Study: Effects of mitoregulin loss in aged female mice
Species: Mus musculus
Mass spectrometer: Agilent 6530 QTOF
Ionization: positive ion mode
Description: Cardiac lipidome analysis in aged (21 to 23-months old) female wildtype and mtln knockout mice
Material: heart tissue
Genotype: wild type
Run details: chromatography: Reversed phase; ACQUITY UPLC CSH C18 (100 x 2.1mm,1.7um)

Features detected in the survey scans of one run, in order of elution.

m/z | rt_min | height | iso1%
613.271 | 0.70 | 2.3e3 | -
521.335 | 0.72 | 2.2e4 | 31
565.362 | 0.72 | 1.6e3 | -
262.130 | 0.73 | 9.1e3 | -
207.134 | 0.73 | 4.4e3 | 25
804.512 | 0.73 | 3.7e3 | 50
477.309 | 0.73 | 1.9e3 | -
193.139 | 0.75 | 1.2e4 | -
413.260 | 0.75 | 1.1e4 | -
271.527 | 0.75 | 9.1e3 | 49
258.111 | 0.75 | 8.8e3 | -
340.747 | 0.75 | 7.9e3 | 39
249.156 | 0.75 | 6.9e3 | -
150.112 | 0.75 | 4.6e3 | -
228.179 | 0.75 | 4.5e3 | 25
199.158 | 0.75 | 4.3e3 | -
287.211 | 0.75 | 4.1e3 | 29
215.150 | 0.75 | 3.0e3 | -
616.428 | 0.75 | 2.0e3 | 57
286.720 | 0.75 | 1.9e3 | -
293.192 | 0.76 | 1.8e4 | 36
242.176 | 0.76 | 1.6e4 | 47
812.563 | 0.76 | 1.4e4 | 49
114.067 | 0.76 | 1.3e4 | -
337.220 | 0.76 | 1.1e4 | 40
304.866 | 0.76 | 1.0e4 | 54
257.520 | 0.76 | 7.2e3 | -
490.265 | 0.76 | 6.7e3 | -
387.228 | 0.76 | 5.7e3 | 49
345.236 | 0.76 | 4.5e3 | -
241.155 | 0.76 | 4.3e3 | -
428.801 | 0.76 | 3.8e3 | 63
144.102 | 0.76 | 3.6e3 | -
137.051 | 0.76 | 3.0e3 | -
290.192 | 0.76 | 3.0e3 | 57
319.540 | 0.76 | 2.2e3 | 78
573.414 | 0.76 | 1.8e3 | -
357.217 | 0.76 | 1.7e3 | -
136.049 | 0.77 | 1.1e4 | -
390.249 | 0.77 | 1.0e4 | 25
673.427 | 0.77 | 9.2e3 | 42
285.129 | 0.77 | 8.9e3 | -
258.109 | 0.77 | 8.7e3 | -
146.117 | 0.77 | 7.7e3 | -
499.372 | 0.77 | 7.1e3 | 34
218.139 | 0.77 | 5.5e3 | -
455.346 | 0.77 | 3.9e3 | -
232.156 | 0.77 | 3.7e3 | -
102.092 | 0.77 | 3.6e3 | -
137.047 | 0.77 | 3.2e3 | -
319.543 | 0.77 | 2.6e3 | 65
140.068 | 0.77 | 2.5e3 | -
334.765 | 0.77 | 2.4e3 | -
507.333 | 0.77 | 2.0e3 | -
397.305 | 0.77 | 1.7e3 | -
128.019 | 0.77 | 1.6e3 | -
206.175 | 0.78 | 1.5e4 | -
200.068 | 0.78 | 7.5e3 | -
152.022 | 0.78 | 5.9e3 | -
773.444 | 0.78 | 5.4e3 | 43
184.095 | 0.78 | 5.2e3 | -
233.078 | 0.78 | 5.2e3 | -
369.768 | 0.78 | 4.8e3 | 49
414.266 | 0.78 | 4.5e3 | 28
523.319 | 0.78 | 3.8e3 | -
147.077 | 0.78 | 3.1e3 | -
384.180 | 0.78 | 2.8e3 | -
296.067 | 0.78 | 2.4e3 | -
250.694 | 0.78 | 2.3e3 | -
176.127 | 0.78 | 2.1e3 | -
166.088 | 0.78 | 2.1e3 | -
446.243 | 0.78 | 1.7e3 | -
478.808 | 0.79 | 1.3e4 | 65
306.216 | 0.79 | 7.3e3 | -
156.041 | 0.79 | 5.7e3 | -
354.169 | 0.79 | 5.4e3 | -
267.114 | 0.79 | 5.3e3 | -
667.358 | 0.79 | 5.2e3 | 38
806.494 | 0.79 | 5.2e3 | 39
274.197 | 0.79 | 3.4e3 | -
408.292 | 0.79 | 3.2e3 | -
956.605 | 0.79 | 3.1e3 | 68
294.193 | 0.79 | 2.6e3 | -
193.641 | 0.79 | 2.6e3 | -
290.229 | 0.79 | 2.4e3 | -
528.220 | 0.79 | 2.3e3 | -
762.469 | 0.79 | 2.1e3 | -
298.096 | 0.79 | 2.0e3 | -
220.119 | 0.79 | 1.8e3 | -
423.246 | 0.79 | 1.7e3 | -
116.072 | 0.79 | 1.7e3 | -
357.107 | 0.79 | 1.7e3 | -
371.257 | 0.79 | 1.6e3 | -
528.818 | 0.81 | 8.7e3 | 25
511.407 | 0.81 | 7.9e3 | 30
309.536 | 0.81 | 4.0e3 | 63
950.535 | 0.81 | 3.3e3 | 53
178.130 | 0.81 | 1.9e3 | -
305.534 | 0.81 | 1.9e3 | -
365.211 | 0.81 | 1.9e3 | -
681.373 | 0.81 | 1.8e3 | -
498.210 | 0.82 | 2.3e4 | 25
234.181 | 0.82 | 7.3e3 | -
868.553 | 0.82 | 7.2e3 | 55
264.205 | 0.82 | 6.8e3 | -
391.780 | 0.82 | 6.7e3 | -
593.322 | 0.82 | 4.6e3 | -
482.330 | 0.82 | 4.0e3 | -
171.126 | 0.82 | 3.7e3 | -
323.216 | 0.82 | 3.6e3 | -
292.246 | 0.82 | 2.9e3 | -
270.204 | 0.82 | 2.9e3 | -
260.189 | 0.82 | 2.6e3 | -
782.543 | 0.82 | 2.1e3 | -
359.085 | 0.82 | 2.0e3 | -
1056.621 | 0.82 | 1.9e3 | -
730.456 | 0.82 | 1.7e3 | -
365.920 | 0.83 | 1.6e4 | 64
474.270 | 0.83 | 1.5e4 | 29
106.086 | 0.83 | 1.3e4 | -
330.226 | 0.83 | 1.2e4 | 23
397.796 | 0.83 | 8.8e3 | 56
621.379 | 0.83 | 8.3e3 | 32
394.236 | 0.83 | 7.4e3 | 36
1007.689 | 0.83 | 6.8e3 | 62
264.200 | 0.83 | 5.9e3 | -
482.237 | 0.83 | 4.8e3 | 32
286.196 | 0.83 | 4.4e3 | -
263.937 | 0.83 | 3.6e3 | -
479.809 | 0.83 | 3.4e3 | -
642.252 | 0.83 | 3.2e3 | -
309.128 | 0.83 | 3.2e3 | -
506.805 | 0.83 | 2.7e3 | -
417.236 | 0.83 | 2.6e3 | -
794.584 | 0.83 | 2.5e3 | -
337.572 | 0.83 | 2.1e3 | -
655.430 | 0.83 | 2.1e3 | -
189.057 | 0.83 | 2.0e3 | -
412.766 | 0.83 | 1.8e3 | -
1089.674 | 0.83 | 1.6e3 | -
469.815 | 0.83 | 1.6e3 | -
492.262 | 0.84 | 1.3e4 | 30
392.249 | 0.84 | 6.4e3 | -
604.298 | 0.84 | 6.2e3 | -
787.459 | 0.84 | 5.9e3 | 51
321.128 | 0.84 | 5.8e3 | -
376.269 | 0.84 | 5.3e3 | -
242.086 | 0.84 | 4.5e3 | -
413.935 | 0.84 | 4.0e3 | 102
268.113 | 0.84 | 3.8e3 | -
549.881 | 0.84 | 3.1e3 | -
447.278 | 0.84 | 3.1e3 | -
362.244 | 0.84 | 2.9e3 | -
570.388 | 0.84 | 2.9e3 | -
542.241 | 0.84 | 2.4e3 | -
256.093 | 0.84 | 2.4e3 | -
207.131 | 0.84 | 2.4e3 | -
321.892 | 0.84 | 2.3e3 | -
482.839 | 0.84 | 2.3e3 | -
750.525 | 0.84 | 2.3e3 | -
305.132 | 0.84 | 2.2e3 | -
417.230 | 0.84 | 2.1e3 | -
449.254 | 0.84 | 1.8e3 | -
242.089 | 0.85 | 4.8e3 | -
1095.740 | 0.85 | 3.2e3 | 67
184.169 | 0.85 | 3.2e3 | -
472.253 | 0.85 | 2.5e3 | -
333.164 | 0.85 | 2.5e3 | -
483.339 | 0.85 | 2.4e3 | -
572.271 | 0.85 | 2.3e3 | -
541.349 | 0.85 | 2.3e3 | -
327.051 | 0.85 | 2.2e3 | -
451.249 | 0.85 | 2.2e3 | -
299.148 | 0.85 | 2.1e3 | -
757.448 | 0.86 | 1.4e4 | 43
535.824 | 0.86 | 1.0e4 | 64
379.228 | 0.86 | 7.8e3 | 46
342.876 | 0.86 | 7.7e3 | -
254.095 | 0.86 | 7.2e3 | -
125.015 | 0.86 | 3.8e3 | -
505.854 | 0.86 | 3.6e3 | -
1064.566 | 0.86 | 3.4e3 | 56
341.245 | 0.86 | 2.7e3 | -
307.211 | 0.86 | 2.3e3 | -
149.069 | 0.86 | 2.2e3 | -
399.593 | 0.88 | 1.5e4 | 42
920.524 | 0.88 | 1.4e4 | 55
926.595 | 0.88 | 1.4e4 | 56
781.389 | 0.88 | 1.2e4 | 42
207.057 | 0.88 | 1.1e4 | -
428.229 | 0.88 | 8.5e3 | -
352.245 | 0.88 | 7.3e3 | -
337.105 | 0.88 | 6.9e3 | -
228.229 | 0.88 | 6.5e3 | -
515.343 | 0.88 | 5.8e3 | -
528.376 | 0.88 | 4.4e3 | -
310.204 | 0.88 | 4.3e3 | -
904.549 | 0.88 | 4.2e3 | 52
887.475 | 0.88 | 4.0e3 | 55
1070.636 | 0.88 | 2.7e3 | -
